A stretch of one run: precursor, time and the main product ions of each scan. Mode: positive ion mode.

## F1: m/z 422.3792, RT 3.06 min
| m/z | rel. int. |
|---|---|
| 89.0592 | 15 |
| 133.0838 | 9 |
| 149.0225 | 12 |
| 177.1121 | 5 |
| 195.1216 | 33 |
| 223.1586 | 4 |
| 387.3070 | 4 |
| 387.3218 | 8 |
| 405.3582 | 78 |
| 422.3797 | 100 |

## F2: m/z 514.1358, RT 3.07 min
| m/z | rel. int. |
|---|---|
| 135.0606 | 34 |
| 324.9931 | 16 |
| 341.0188 | 17 |
| 386.9996 | 17 |
| 403.0319 | 100 |
| 419.0636 | 63 |
| 433.4017 | 19 |
| 479.0918 | 36 |
| 497.1107 | 26 |
| 514.1327 | 55 |

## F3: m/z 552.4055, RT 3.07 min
| m/z | rel. int. |
|---|---|
| 119.0829 | 3 |
| 184.0732 | 27 |
| 266.9937 | 2 |
| 476.2360 | 9 |
| 494.2240 | 3 |
| 494.2437 | 5 |
| 534.4547 | 5 |
| 534.4719 | 5 |
| 535.3361 | 11 |
| 552.4028 | 100 |

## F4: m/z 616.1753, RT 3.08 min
| m/z | rel. int. |
|---|---|
| 281.2519 | 1 |
| 282.2483 | 2 |
| 557.1628 | 11 |
| 580.5255 | 1 |
| 581.0629 | 1 |
| 581.0974 | 1 |
| 581.5016 | 1 |
| 599.0999 | 1 |
| 599.5300 | 1 |
| 616.1722 | 100 |

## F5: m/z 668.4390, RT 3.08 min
| m/z | rel. int. |
|---|---|
| 59.0649 | 50 |
| 309.2093 | 54 |
| 310.2047 | 46 |
| 323.2207 | 52 |
| 413.2760 | 71 |
| 605.4838 | 43 |
| 608.4116 | 43 |
| 633.5367 | 44 |
| 651.3219 | 85 |
| 651.5032 | 100 |

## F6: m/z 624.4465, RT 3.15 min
| m/z | rel. int. |
|---|---|
| 165.0898 | 31 |
| 431.3870 | 100 |
| 607.4163 | 15 |
| 624.4466 | 65 |

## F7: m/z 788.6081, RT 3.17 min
| m/z | rel. int. |
|---|---|
| 184.0720 | 17 |
| 309.2103 | 24 |
| 310.2098 | 16 |
| 383.2459 | 14 |
| 384.2491 | 14 |
| 443.2660 | 98 |
| 444.2694 | 89 |
| 654.5045 | 17 |
| 668.5218 | 23 |
| 728.5438 | 100 |

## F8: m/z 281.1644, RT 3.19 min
| m/z | rel. int. |
|---|---|
| 121.0288 | 4 |
| 123.0325 | 4 |
| 149.0233 | 56 |
| 150.0266 | 91 |
| 151.0283 | 100 |
| 205.0836 | 5 |
| 206.0879 | 9 |
| 207.0896 | 20 |
| 281.1650 | 24 |

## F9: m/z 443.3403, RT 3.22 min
| m/z | rel. int. |
|---|---|
| 309.2094 | 25 |
| 323.2254 | 100 |
| 341.2377 | 4 |
| 383.2492 | 28 |
| 443.3376 | 11 |

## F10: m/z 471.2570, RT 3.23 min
| m/z | rel. int. |
|---|---|
| 408.3867 | 3 |
| 411.2416 | 3 |
| 411.2924 | 2 |
| 413.2651 | 40 |
| 418.3778 | 6 |
| 436.3827 | 16 |
| 454.2189 | 2 |
| 454.2896 | 2 |
| 454.3938 | 2 |
| 471.2559 | 100 |

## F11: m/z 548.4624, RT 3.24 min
| m/z | rel. int. |
|---|---|
| 119.0840 | 22 |
| 133.0659 | 7 |
| 251.1991 | 13 |
| 263.1234 | 8 |
| 279.2322 | 15 |
| 397.2009 | 13 |
| 419.3212 | 5 |
| 513.4280 | 10 |
| 531.2742 | 100 |
| 531.4451 | 56 |

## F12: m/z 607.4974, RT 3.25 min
| m/z | rel. int. |
|---|---|
| 301.1416 | 100 |
| 323.2260 | 28 |
| 329.2431 | 59 |
| 431.3897 | 4 |
| 607.4979 | 64 |

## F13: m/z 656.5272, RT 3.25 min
| m/z | rel. int. |
|---|---|
| 59.0624 | 2 |
| 133.0844 | 1 |
| 177.1109 | 1 |
| 583.2419 | 2 |
| 639.3380 | 21 |
| 639.5031 | 13 |
| 656.5358 | 100 |

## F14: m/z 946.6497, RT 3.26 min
| m/z | rel. int. |
|---|---|
| 367.2912 | 12 |
| 539.4505 | 4 |
| 601.3992 | 18 |
| 602.3530 | 100 |
| 602.3742 | 34 |
| 826.4114 | 10 |
| 886.4341 | 24 |
| 886.6257 | 18 |
| 929.5931 | 17 |
| 946.6575 | 43 |

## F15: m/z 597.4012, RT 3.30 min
| m/z | rel. int. |
|---|---|
| 219.1738 | 100 |
| 281.2426 | 6 |
| 319.2237 | 12 |
| 544.4753 | 7 |
| 562.4952 | 36 |
| 579.4943 | 12 |
| 580.3704 | 8 |
| 580.4968 | 17 |

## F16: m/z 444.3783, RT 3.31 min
| m/z | rel. int. |
|---|---|
| 59.0631 | 33 |
| 185.1225 | 4 |
| 324.2299 | 13 |
| 363.2874 | 4 |
| 381.3665 | 11 |
| 391.3531 | 5 |
| 409.3693 | 12 |
| 409.3885 | 4 |
| 427.3632 | 5 |
| 444.3843 | 100 |

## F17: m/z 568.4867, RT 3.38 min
| m/z | rel. int. |
|---|---|
| 133.0843 | 3 |
| 279.2338 | 3 |
| 313.3114 | 2 |
| 327.2019 | 3 |
| 487.4542 | 3 |
| 497.4298 | 8 |
| 515.4478 | 13 |
| 533.4531 | 40 |
| 551.4576 | 47 |
| 568.4788 | 100 |

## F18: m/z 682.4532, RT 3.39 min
| m/z | rel. int. |
|---|---|
| 59.0624 | 26 |
| 119.0846 | 13 |
| 177.1101 | 9 |
| 279.1243 | 11 |
| 341.3408 | 9 |
| 531.2691 | 39 |
| 581.2670 | 11 |
| 637.3409 | 33 |
| 665.3491 | 100 |
| 673.9786 | 27 |

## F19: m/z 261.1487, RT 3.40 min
| m/z | rel. int. |
|---|---|
| 98.9745 | 100 |
| 99.9797 | 41 |
| 139.9962 | 51 |
| 140.9996 | 26 |
| 158.9903 | 39 |
| 160.0383 | 31 |
| 200.0630 | 15 |
| 201.0655 | 23 |
| 219.0504 | 24 |
| 244.2003 | 34 |

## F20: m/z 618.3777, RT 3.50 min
| m/z | rel. int. |
|---|---|
| 88.1127 | 14 |
| 339.3361 | 4 |
| 340.3378 | 3 |
| 441.3189 | 3 |
| 559.1762 | 3 |
| 583.4982 | 2 |
| 601.3873 | 3 |
| 601.4395 | 2 |
| 601.4827 | 2 |
| 618.3849 | 100 |

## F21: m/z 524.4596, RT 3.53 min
| m/z | rel. int. |
|---|---|
| 104.1061 | 16 |
| 124.9980 | 5 |
| 184.0728 | 100 |
| 341.3091 | 7 |
| 471.4205 | 45 |
| 480.3908 | 5 |
| 489.4303 | 59 |
| 506.3635 | 49 |
| 507.4296 | 56 |
| 522.7002 | 8 |

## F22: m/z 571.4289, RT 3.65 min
| m/z | rel. int. |
|---|---|
| 89.0612 | 4 |
| 133.0854 | 5 |
| 413.2621 | 6 |
| 413.2805 | 4 |
| 428.2589 | 6 |
| 451.3605 | 4 |
| 500.4472 | 5 |
| 518.4468 | 5 |
| 562.9152 | 19 |
| 571.4261 | 100 |

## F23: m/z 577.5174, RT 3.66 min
| m/z | rel. int. |
|---|---|
| 279.2293 | 16 |
| 280.2372 | 18 |
| 405.3732 | 11 |
| 435.3403 | 7 |
| 523.4565 | 10 |
| 524.4670 | 10 |
| 541.4618 | 24 |
| 542.4592 | 17 |
| 559.4733 | 100 |
| 560.4718 | 72 |

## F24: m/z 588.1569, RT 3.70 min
| m/z | rel. int. |
|---|---|
| 135.0623 | 30 |
| 326.9659 | 61 |
| 388.9830 | 12 |
| 403.0346 | 16 |
| 415.0396 | 68 |
| 477.0519 | 100 |
| 493.0851 | 37 |
| 553.1245 | 19 |
| 571.1202 | 25 |
| 588.1573 | 46 |

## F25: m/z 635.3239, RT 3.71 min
| m/z | rel. int. |
|---|---|
| 59.0623 | 2 |
| 163.1095 | 2 |
| 219.1736 | 4 |
| 271.2082 | 2 |
| 279.1152 | 2 |
| 361.1024 | 2 |
| 467.1363 | 7 |
| 523.2004 | 16 |
| 579.2623 | 19 |
| 635.3256 | 100 |

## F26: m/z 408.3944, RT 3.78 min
| m/z | rel. int. |
|---|---|
| 149.0228 | 100 |
| 167.0331 | 15 |
| 279.1592 | 10 |
| 391.2835 | 61 |

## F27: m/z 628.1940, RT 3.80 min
| m/z | rel. int. |
|---|---|
| 223.0634 | 30 |
| 266.9991 | 19 |
| 281.0511 | 21 |
| 341.0178 | 19 |
| 355.0705 | 90 |
| 371.1015 | 100 |
| 429.0885 | 18 |
| 445.1205 | 33 |
| 593.1562 | 11 |
| 628.1946 | 54 |

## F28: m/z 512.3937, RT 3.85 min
| m/z | rel. int. |
|---|---|
| 327.2043 | 100 |
| 379.3592 | 29 |
| 421.3637 | 76 |
| 425.2921 | 33 |
| 435.3638 | 25 |
| 467.3827 | 57 |
| 477.3449 | 31 |
| 477.3661 | 36 |
| 495.3677 | 61 |
| 495.3893 | 45 |

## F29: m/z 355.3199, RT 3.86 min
| m/z | rel. int. |
|---|---|
| 73.0470 | 19 |
| 250.9670 | 19 |
| 266.9994 | 100 |
| 268.9824 | 8 |
| 285.0107 | 5 |
| 303.2976 | 5 |
| 338.3421 | 42 |

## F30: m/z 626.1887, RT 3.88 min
| m/z | rel. int. |
|---|---|
| 59.0650 | 21 |
| 128.9532 | 25 |
| 147.0741 | 20 |
| 165.0831 | 29 |
| 281.0484 | 19 |
| 414.2595 | 23 |
| 429.0742 | 100 |
| 431.0916 | 73 |
| 431.1063 | 46 |
| 441.8794 | 35 |

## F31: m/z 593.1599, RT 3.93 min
| m/z | rel. int. |
|---|---|
| 279.2306 | 23 |
| 355.0639 | 100 |
| 355.0905 | 22 |
| 533.3491 | 33 |
| 533.3819 | 26 |
| 552.2615 | 61 |
| 552.2996 | 39 |
| 558.4631 | 33 |
| 575.4772 | 30 |
| 576.4756 | 39 |

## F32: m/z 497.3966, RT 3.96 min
| m/z | rel. int. |
|---|---|
| 59.0625 | 21 |
| 184.0729 | 3 |
| 185.0773 | 2 |
| 413.2659 | 1 |
| 415.2686 | 6 |
| 437.3116 | 2 |
| 462.3811 | 2 |
| 462.4064 | 1 |
| 480.3855 | 1 |
| 497.3985 | 100 |

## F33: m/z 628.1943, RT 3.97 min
| m/z | rel. int. |
|---|---|
| 223.0635 | 19 |
| 266.9965 | 13 |
| 281.0504 | 16 |
| 297.0822 | 7 |
| 341.0174 | 16 |
| 355.0682 | 86 |
| 371.0995 | 100 |
| 429.0875 | 13 |
| 445.1151 | 24 |
| 628.1958 | 87 |

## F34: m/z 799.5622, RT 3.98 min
| m/z | rel. int. |
|---|---|
| 149.0228 | 24 |
| 167.0336 | 9 |
| 184.0738 | 13 |
| 279.1588 | 10 |
| 391.2831 | 97 |
| 392.2875 | 95 |
| 409.3257 | 8 |
| 413.2638 | 11 |
| 781.5526 | 88 |
| 799.5719 | 100 |

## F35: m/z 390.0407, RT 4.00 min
| m/z | rel. int. |
|---|---|
| 89.0594 | 14 |
| 129.0574 | 15 |
| 133.0856 | 18 |
| 149.0258 | 36 |
| 197.2320 | 19 |
| 237.1675 | 25 |
| 311.2937 | 30 |
| 349.0627 | 39 |
| 355.2820 | 52 |
| 373.3192 | 100 |

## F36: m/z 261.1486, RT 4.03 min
| m/z | rel. int. |
|---|---|
| 98.9763 | 100 |
| 99.9764 | 23 |
| 139.9994 | 20 |
| 141.0431 | 14 |
| 158.9956 | 43 |
| 159.0211 | 5 |
| 159.0324 | 22 |
| 160.0360 | 31 |
| 200.0617 | 16 |
| 201.0521 | 22 |

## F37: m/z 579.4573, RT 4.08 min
| m/z | rel. int. |
|---|---|
| 301.1411 | 57 |
| 543.4760 | 2 |
| 544.4794 | 2 |
| 561.4913 | 10 |
| 562.4862 | 7 |
| 579.4572 | 100 |

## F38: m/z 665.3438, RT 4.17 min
| m/z | rel. int. |
|---|---|
| 119.0864 | 12 |
| 133.0660 | 7 |
| 237.1651 | 21 |
| 279.1254 | 9 |
| 411.1792 | 8 |
| 441.1830 | 4 |
| 531.2612 | 8 |
| 603.4337 | 7 |
| 605.4373 | 6 |
| 665.3458 | 100 |

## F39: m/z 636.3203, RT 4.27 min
| m/z | rel. int. |
|---|---|
| 589.2861 | 10 |
| 619.2913 | 100 |
| 636.3222 | 13 |

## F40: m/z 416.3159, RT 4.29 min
| m/z | rel. int. |
|---|---|
| 107.0506 | 8 |
| 135.0800 | 41 |
| 191.1409 | 26 |
| 193.1203 | 10 |
| 247.2028 | 15 |
| 249.1893 | 8 |
| 287.1632 | 30 |
| 343.2247 | 50 |
| 399.3470 | 44 |
| 416.3141 | 100 |

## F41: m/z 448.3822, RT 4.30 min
| m/z | rel. int. |
|---|---|
| 88.1152 | 8 |
| 149.0271 | 5 |
| 163.1142 | 4 |
| 297.2447 | 5 |
| 370.1849 | 5 |
| 413.3337 | 4 |
| 413.3612 | 10 |
| 431.3350 | 6 |
| 431.3745 | 4 |
| 448.3842 | 100 |

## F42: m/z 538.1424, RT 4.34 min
| m/z | rel. int. |
|---|---|
| 207.0317 | 36 |
| 223.0631 | 100 |
| 281.0507 | 85 |
| 297.0833 | 13 |
| 299.0624 | 20 |
| 397.3651 | 6 |
| 503.1104 | 12 |
| 521.1186 | 48 |
| 538.1462 | 47 |

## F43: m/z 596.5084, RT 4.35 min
| m/z | rel. int. |
|---|---|
| 133.0845 | 3 |
| 263.2355 | 3 |
| 281.2496 | 3 |
| 515.4863 | 8 |
| 525.4702 | 5 |
| 543.4791 | 25 |
| 561.4886 | 43 |
| 579.4948 | 59 |
| 596.5119 | 100 |

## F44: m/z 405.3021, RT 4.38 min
| m/z | rel. int. |
|---|---|
| 57.0721 | 14 |
| 59.0644 | 7 |
| 71.0874 | 21 |
| 85.1014 | 10 |
| 113.1313 | 12 |
| 127.1470 | 11 |
| 149.0230 | 100 |
| 261.1467 | 7 |
| 275.1627 | 21 |
| 387.3208 | 11 |

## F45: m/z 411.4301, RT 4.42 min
| m/z | rel. int. |
|---|---|
| 88.1134 | 100 |
| 109.1047 | 10 |
| 132.1415 | 13 |
| 150.0196 | 15 |
| 167.1360 | 12 |
| 295.2624 | 11 |
| 324.3305 | 45 |
| 379.3298 | 12 |
| 394.2965 | 25 |
| 411.4300 | 65 |

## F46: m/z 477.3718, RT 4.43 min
| m/z | rel. int. |
|---|---|
| 59.0627 | 27 |
| 89.0617 | 2 |
| 335.1760 | 10 |
| 376.3099 | 3 |
| 417.1517 | 11 |
| 417.1787 | 1 |
| 436.2981 | 5 |
| 436.3224 | 8 |
| 460.2854 | 9 |
| 477.3667 | 100 |

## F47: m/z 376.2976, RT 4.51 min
| m/z | rel. int. |
|---|---|
| 249.2585 | 6 |
| 256.9669 | 9 |
| 267.2781 | 20 |
| 325.1988 | 7 |
| 341.2307 | 7 |
| 341.2554 | 10 |
| 341.2913 | 7 |
| 341.3081 | 31 |
| 359.3198 | 33 |
| 376.2939 | 100 |

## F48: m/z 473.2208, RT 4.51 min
| m/z | rel. int. |
|---|---|
| 147.0204 | 12 |
| 165.0309 | 5 |
| 229.0031 | 5 |
| 305.0347 | 5 |
| 361.0979 | 12 |
| 417.1600 | 100 |
| 473.2227 | 47 |

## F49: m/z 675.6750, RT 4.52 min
| m/z | rel. int. |
|---|---|
| 184.0731 | 55 |
| 185.0751 | 20 |
| 186.0763 | 9 |
| 303.3014 | 4 |
| 321.3160 | 8 |
| 338.3416 | 100 |
| 675.6780 | 41 |

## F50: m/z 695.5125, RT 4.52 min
| m/z | rel. int. |
|---|---|
| 512.4421 | 14 |
| 580.5387 | 11 |
| 636.4314 | 24 |
| 695.5102 | 100 |

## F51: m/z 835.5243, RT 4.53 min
| m/z | rel. int. |
|---|---|
| 219.1740 | 10 |
| 419.1707 | 12 |
| 594.2758 | 10 |
| 649.3209 | 8 |
| 695.4973 | 8 |
| 705.3853 | 13 |
| 762.4256 | 24 |
| 817.5878 | 9 |
| 818.4977 | 30 |
| 835.5214 | 100 |

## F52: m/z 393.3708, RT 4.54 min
| m/z | rel. int. |
|---|---|
| 109.1006 | 26 |
| 149.0221 | 100 |
| 150.0264 | 95 |
| 151.0282 | 61 |
| 167.0322 | 13 |
| 168.0386 | 16 |
| 169.0378 | 11 |
| 280.1663 | 6 |
| 281.1672 | 13 |
| 393.3703 | 49 |

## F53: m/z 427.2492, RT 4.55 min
| m/z | rel. int. |
|---|---|
| 164.9838 | 12 |
| 178.9986 | 10 |
| 179.0119 | 4 |
| 180.9865 | 3 |
| 247.0605 | 12 |
| 263.0535 | 2 |
| 323.0298 | 2 |
| 392.3488 | 2 |
| 410.3724 | 5 |
| 427.2518 | 100 |

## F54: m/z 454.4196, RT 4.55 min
| m/z | rel. int. |
|---|---|
| 413.2652 | 100 |
| 419.3863 | 22 |
| 437.4004 | 12 |

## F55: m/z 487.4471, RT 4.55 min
| m/z | rel. int. |
|---|---|
| 59.0617 | 100 |
| 97.0773 | 45 |
| 133.0996 | 7 |
| 149.1355 | 8 |
| 209.0759 | 12 |
| 265.1891 | 14 |
| 405.3484 | 8 |
| 427.2354 | 9 |
| 427.2573 | 26 |
| 438.4140 | 22 |

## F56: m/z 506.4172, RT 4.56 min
| m/z | rel. int. |
|---|---|
| 88.1117 | 67 |
| 147.0162 | 12 |
| 321.0339 | 27 |
| 321.1300 | 9 |
| 377.0905 | 70 |
| 377.1848 | 8 |
| 433.1507 | 49 |
| 489.2165 | 95 |
| 489.2963 | 7 |
| 506.4204 | 100 |

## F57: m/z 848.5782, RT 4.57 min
| m/z | rel. int. |
|---|---|
| 184.0722 | 11 |
| 830.5669 | 71 |
| 848.5766 | 100 |

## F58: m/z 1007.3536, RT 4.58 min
| m/z | rel. int. |
|---|---|
| 895.2355 | 25 |
| 951.2967 | 20 |
| 1007.3621 | 100 |

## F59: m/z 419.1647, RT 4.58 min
| m/z | rel. int. |
|---|---|
| 57.0723 | 9 |
| 71.0871 | 21 |
| 85.1023 | 13 |
| 127.1473 | 16 |
| 149.0227 | 92 |
| 167.0343 | 8 |
| 275.1619 | 22 |
| 293.1742 | 20 |
| 363.1060 | 5 |
| 419.1656 | 100 |

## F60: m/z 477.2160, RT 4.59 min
| m/z | rel. int. |
|---|---|
| 215.1425 | 9 |
| 223.0502 | 14 |
| 271.2037 | 17 |
| 279.1132 | 28 |
| 305.0327 | 14 |
| 335.1768 | 49 |
| 361.0967 | 34 |
| 417.1595 | 100 |
| 477.2193 | 7 |

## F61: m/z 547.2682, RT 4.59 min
| m/z | rel. int. |
|---|---|
| 59.0611 | 7 |
| 74.1009 | 3 |
| 281.1648 | 2 |
| 385.3493 | 6 |
| 413.2748 | 4 |
| 512.3865 | 5 |
| 529.4023 | 6 |
| 530.3218 | 6 |
| 530.4453 | 3 |
| 547.2723 | 100 |

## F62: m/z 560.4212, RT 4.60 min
| m/z | rel. int. |
|---|---|
| 88.1126 | 21 |
| 525.4430 | 2 |
| 560.4257 | 100 |

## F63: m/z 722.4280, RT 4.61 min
| m/z | rel. int. |
|---|---|
| 102.1278 | 27 |
| 509.1870 | 4 |
| 565.2504 | 3 |
| 621.3096 | 64 |
| 722.4268 | 100 |

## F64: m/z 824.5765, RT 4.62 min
| m/z | rel. int. |
|---|---|
| 184.0730 | 19 |
| 806.5698 | 100 |
| 824.5802 | 87 |

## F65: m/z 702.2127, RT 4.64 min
| m/z | rel. int. |
|---|---|
| 223.0635 | 18 |
| 281.0508 | 21 |
| 297.0817 | 14 |
| 341.0180 | 31 |
| 355.0702 | 70 |
| 371.1019 | 76 |
| 429.0888 | 55 |
| 445.1195 | 54 |
| 667.1736 | 20 |
| 702.2134 | 100 |

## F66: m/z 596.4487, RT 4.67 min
| m/z | rel. int. |
|---|---|
| 151.0750 | 31 |
| 399.3915 | 8 |
| 417.3733 | 73 |
| 543.3989 | 11 |
| 543.4910 | 3 |
| 561.4203 | 3 |
| 561.4871 | 12 |
| 579.4667 | 5 |
| 579.5060 | 7 |
| 596.4557 | 100 |

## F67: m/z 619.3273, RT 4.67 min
| m/z | rel. int. |
|---|---|
| 474.3349 | 23 |
| 509.1999 | 23 |
| 584.4884 | 100 |

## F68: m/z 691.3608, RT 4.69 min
| m/z | rel. int. |
|---|---|
| 71.0617 | 18 |
| 184.0711 | 3 |
| 301.1444 | 2 |
| 413.2670 | 3 |
| 640.7710 | 1 |
| 640.8121 | 1 |
| 660.8987 | 2 |
| 691.3616 | 100 |

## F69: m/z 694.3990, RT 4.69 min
| m/z | rel. int. |
|---|---|
| 74.0983 | 11 |
| 184.0750 | 1 |
| 579.5336 | 19 |
| 621.3086 | 4 |
| 694.4000 | 100 |

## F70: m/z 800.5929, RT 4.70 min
| m/z | rel. int. |
|---|---|
| 184.0738 | 21 |
| 782.5706 | 100 |
| 800.5823 | 77 |

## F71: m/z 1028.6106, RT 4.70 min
| m/z | rel. int. |
|---|---|
| 565.2473 | 7 |
| 621.3125 | 100 |
| 638.3367 | 38 |
| 1028.6174 | 14 |

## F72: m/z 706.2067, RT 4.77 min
| m/z | rel. int. |
|---|---|
| 357.0679 | 15 |
| 373.0983 | 17 |
| 374.0996 | 8 |
| 375.0978 | 7 |
| 431.0899 | 11 |
| 433.0849 | 9 |
| 447.1173 | 10 |
| 449.1155 | 11 |
| 671.1768 | 14 |
| 706.2072 | 100 |

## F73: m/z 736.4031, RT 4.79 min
| m/z | rel. int. |
|---|---|
| 116.1415 | 42 |
| 184.0758 | 21 |
| 263.2362 | 22 |
| 357.2356 | 25 |
| 413.2737 | 30 |
| 421.2605 | 26 |
| 701.0899 | 16 |
| 701.5215 | 33 |
| 719.4706 | 33 |
| 719.5092 | 100 |

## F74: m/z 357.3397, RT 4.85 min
| m/z | rel. int. |
|---|---|
| 59.0600 | 6 |
| 267.2689 | 20 |
| 285.2837 | 6 |
| 339.3172 | 24 |
| 339.3365 | 28 |
| 340.3556 | 100 |

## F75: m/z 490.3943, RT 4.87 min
| m/z | rel. int. |
|---|---|
| 59.0632 | 3 |
| 83.0887 | 2 |
| 100.1119 | 36 |
| 149.0263 | 9 |
| 329.2570 | 4 |
| 329.2741 | 3 |
| 391.3026 | 2 |
| 473.3159 | 19 |
| 490.3875 | 100 |

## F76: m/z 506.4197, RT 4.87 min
| m/z | rel. int. |
|---|---|
| 88.1130 | 52 |
| 399.1289 | 14 |
| 418.3594 | 2 |
| 446.3830 | 3 |
| 506.4208 | 100 |

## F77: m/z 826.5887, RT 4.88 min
| m/z | rel. int. |
|---|---|
| 184.0728 | 14 |
| 808.5804 | 73 |
| 826.5908 | 100 |

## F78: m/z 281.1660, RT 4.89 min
| m/z | rel. int. |
|---|---|
| 149.0225 | 58 |
| 150.0258 | 84 |
| 151.0282 | 100 |
| 205.0859 | 4 |
| 206.0886 | 7 |
| 207.0918 | 20 |
| 281.1637 | 28 |

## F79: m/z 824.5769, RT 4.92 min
| m/z | rel. int. |
|---|---|
| 184.0732 | 15 |
| 806.5685 | 86 |
| 824.5784 | 100 |

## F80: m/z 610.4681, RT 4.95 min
| m/z | rel. int. |
|---|---|
| 165.0901 | 22 |
| 431.3851 | 100 |
| 593.4434 | 10 |
| 610.4700 | 58 |

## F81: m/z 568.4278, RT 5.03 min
| m/z | rel. int. |
|---|---|
| 171.1130 | 4 |
| 401.2837 | 5 |
| 430.3288 | 6 |
| 476.3675 | 10 |
| 533.3521 | 2 |
| 533.4335 | 5 |
| 533.4707 | 7 |
| 550.4443 | 4 |
| 551.3146 | 4 |
| 568.4240 | 100 |

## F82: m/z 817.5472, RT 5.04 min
| m/z | rel. int. |
|---|---|
| 163.1119 | 3 |
| 219.1738 | 9 |
| 470.2263 | 4 |
| 576.2729 | 7 |
| 632.3338 | 15 |
| 688.3926 | 47 |
| 744.4619 | 14 |
| 759.5742 | 4 |
| 800.5241 | 8 |
| 817.5549 | 100 |

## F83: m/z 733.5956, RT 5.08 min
| m/z | rel. int. |
|---|---|
| 184.0728 | 23 |
| 675.5433 | 100 |
| 733.5959 | 19 |

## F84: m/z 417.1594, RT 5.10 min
| m/z | rel. int. |
|---|---|
| 162.9462 | 5 |
| 222.0177 | 8 |
| 271.2000 | 8 |
| 279.1160 | 6 |
| 348.2435 | 19 |
| 357.2488 | 65 |
| 357.7581 | 8 |
| 361.1003 | 13 |
| 387.2617 | 10 |
| 417.1603 | 100 |

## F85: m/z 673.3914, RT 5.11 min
| m/z | rel. int. |
|---|---|
| 59.0627 | 38 |
| 184.0704 | 98 |
| 548.0135 | 10 |
| 638.1026 | 42 |
| 638.4891 | 76 |
| 656.1022 | 55 |
| 671.4473 | 100 |

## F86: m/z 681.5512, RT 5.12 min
| m/z | rel. int. |
|---|---|
| 468.4845 | 1 |
| 492.4649 | 1 |
| 498.4842 | 12 |
| 509.1866 | 1 |
| 621.3065 | 7 |
| 622.4764 | 24 |
| 664.4555 | 1 |
| 681.5514 | 100 |

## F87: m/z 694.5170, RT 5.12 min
| m/z | rel. int. |
|---|---|
| 474.4611 | 6 |
| 492.4772 | 8 |
| 579.5350 | 43 |
| 654.4179 | 3 |
| 664.9743 | 5 |
| 694.5175 | 100 |

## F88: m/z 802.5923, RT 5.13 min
| m/z | rel. int. |
|---|---|
| 184.0729 | 18 |
| 784.5863 | 100 |
| 802.5938 | 67 |

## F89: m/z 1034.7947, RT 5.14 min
| m/z | rel. int. |
|---|---|
| 638.4548 | 14 |
| 697.5200 | 100 |
| 698.5270 | 5 |
| 1034.7931 | 80 |

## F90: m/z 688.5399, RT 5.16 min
| m/z | rel. int. |
|---|---|
| 184.0743 | 19 |
| 185.0781 | 3 |
| 391.2820 | 3 |
| 392.2843 | 4 |
| 490.4701 | 2 |
| 508.4734 | 3 |
| 630.4549 | 3 |
| 670.5233 | 15 |
| 671.4496 | 2 |
| 688.5436 | 100 |

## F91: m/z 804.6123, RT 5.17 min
| m/z | rel. int. |
|---|---|
| 184.0728 | 14 |
| 413.2667 | 29 |
| 414.2698 | 26 |
| 621.4815 | 6 |
| 714.4863 | 4 |
| 745.4718 | 11 |
| 786.5875 | 100 |

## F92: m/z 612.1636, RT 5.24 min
| m/z | rel. int. |
|---|---|
| 207.0312 | 14 |
| 223.0614 | 35 |
| 266.9980 | 7 |
| 281.0508 | 96 |
| 297.0822 | 65 |
| 299.0609 | 10 |
| 355.0694 | 98 |
| 373.0831 | 9 |
| 595.1342 | 29 |
| 612.1625 | 100 |

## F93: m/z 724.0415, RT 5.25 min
| m/z | rel. int. |
|---|---|
| 540.4745 | 74 |
| 541.4761 | 21 |
| 664.4676 | 100 |
| 665.4663 | 40 |
| 724.0417 | 14 |

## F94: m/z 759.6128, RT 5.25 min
| m/z | rel. int. |
|---|---|
| 184.0728 | 23 |
| 701.5596 | 100 |
| 759.6065 | 24 |

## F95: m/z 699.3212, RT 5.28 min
| m/z | rel. int. |
|---|---|
| 184.0730 | 88 |
| 516.4631 | 39 |
| 522.1367 | 21 |
| 639.1420 | 23 |
| 639.1821 | 17 |
| 640.4564 | 100 |
| 640.4821 | 40 |
| 678.5245 | 12 |
| 681.5544 | 18 |
| 697.5059 | 54 |

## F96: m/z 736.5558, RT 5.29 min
| m/z | rel. int. |
|---|---|
| 184.0733 | 18 |
| 678.5120 | 100 |
| 701.5701 | 5 |
| 736.5568 | 60 |

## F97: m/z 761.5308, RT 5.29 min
| m/z | rel. int. |
|---|---|
| 184.0730 | 17 |
| 185.0769 | 5 |
| 702.5647 | 13 |
| 703.5651 | 100 |
| 723.5439 | 8 |
| 731.5251 | 6 |
| 761.5312 | 12 |

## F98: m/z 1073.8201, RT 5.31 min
| m/z | rel. int. |
|---|---|
| 540.4761 | 6 |
| 664.4663 | 15 |
| 723.5414 | 100 |
| 724.5474 | 10 |
| 1073.8167 | 62 |

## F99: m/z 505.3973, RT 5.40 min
| m/z | rel. int. |
|---|---|
| 59.0628 | 33 |
| 227.1018 | 3 |
| 447.3668 | 2 |
| 470.3809 | 3 |
| 488.4011 | 4 |
| 505.3962 | 100 |

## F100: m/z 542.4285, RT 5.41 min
| m/z | rel. int. |
|---|---|
| 114.0668 | 21 |
| 225.0076 | 10 |
| 235.0302 | 3 |
| 477.2841 | 7 |
| 489.4716 | 3 |
| 493.4317 | 3 |
| 507.3442 | 32 |
| 525.3524 | 4 |
| 525.4674 | 3 |
| 542.4309 | 100 |

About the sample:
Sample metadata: method: reversed-phase LC-MS positive mode QTOF; run type: pooled QC
Project: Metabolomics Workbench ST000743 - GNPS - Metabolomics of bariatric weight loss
